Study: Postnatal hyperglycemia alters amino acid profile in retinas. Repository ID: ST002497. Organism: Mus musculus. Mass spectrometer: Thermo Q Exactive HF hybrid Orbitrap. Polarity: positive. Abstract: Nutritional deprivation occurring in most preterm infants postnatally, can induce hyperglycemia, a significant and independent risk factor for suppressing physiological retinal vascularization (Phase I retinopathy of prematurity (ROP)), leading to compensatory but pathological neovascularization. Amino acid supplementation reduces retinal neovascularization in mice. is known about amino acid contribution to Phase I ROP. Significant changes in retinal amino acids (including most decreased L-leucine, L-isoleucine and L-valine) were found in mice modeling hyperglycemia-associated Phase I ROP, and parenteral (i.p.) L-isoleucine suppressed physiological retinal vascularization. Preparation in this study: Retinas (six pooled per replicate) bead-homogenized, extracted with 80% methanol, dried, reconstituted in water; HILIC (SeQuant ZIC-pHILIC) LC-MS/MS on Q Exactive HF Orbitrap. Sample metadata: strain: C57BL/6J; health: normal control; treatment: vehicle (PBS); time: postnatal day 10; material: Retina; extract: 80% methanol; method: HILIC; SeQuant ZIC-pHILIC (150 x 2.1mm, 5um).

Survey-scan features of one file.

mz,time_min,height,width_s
89.1079,7.49,3.5e4,4
461.6240,7.49,3.2e4,10
319.1396,7.49,2.2e4,18
204.2273,7.51,1.5e5,14
198.1240,7.51,3.8e4,8
146.0810,7.51,2.2e4,19
376.0471,7.53,2.5e5,13
401.1855,7.53,1.4e5,27
388.1344,7.53,1.2e5,15
422.1585,7.53,7.0e4,11
644.1284,7.53,7.0e4,11
203.9111,7.53,5.8e4,17
203.9181,7.53,5.2e4,12
115.1232,7.53,5.0e4,6
413.1412,7.53,4.4e4,11
132.1841,7.53,3.4e4,18
137.1034,7.53,3.1e4,11
395.0434,7.53,2.9e4,13
398.0290,7.53,2.3e4,13
128.0818,7.53,2.2e4,20
203.9634,7.56,2.4e5,12
206.1017,7.56,6.2e4,13
202.1181,7.56,5.0e4,23
150.0774,7.56,4.4e4,10
102.0910,7.56,4.4e4,11
139.0460,7.56,4.1e4,10
130.0230,7.56,3.7e4,14
100.5312,7.56,2.7e4,18
152.0563,7.56,2.4e4,17
110.0352,7.58,1.3e5,18
126.0551,7.58,6.9e4,11
127.0615,7.58,5.3e4,23
213.0932,7.58,4.9e4,22
410.1166,7.58,3.8e4,10
218.1534,7.58,3.5e4,65
69.8132,7.58,3.5e4,30
359.1029,7.58,3.4e4,9
133.8428,7.58,3.3e4,38
88.3572,7.58,3.2e4,24
156.1018,7.58,2.2e4,11
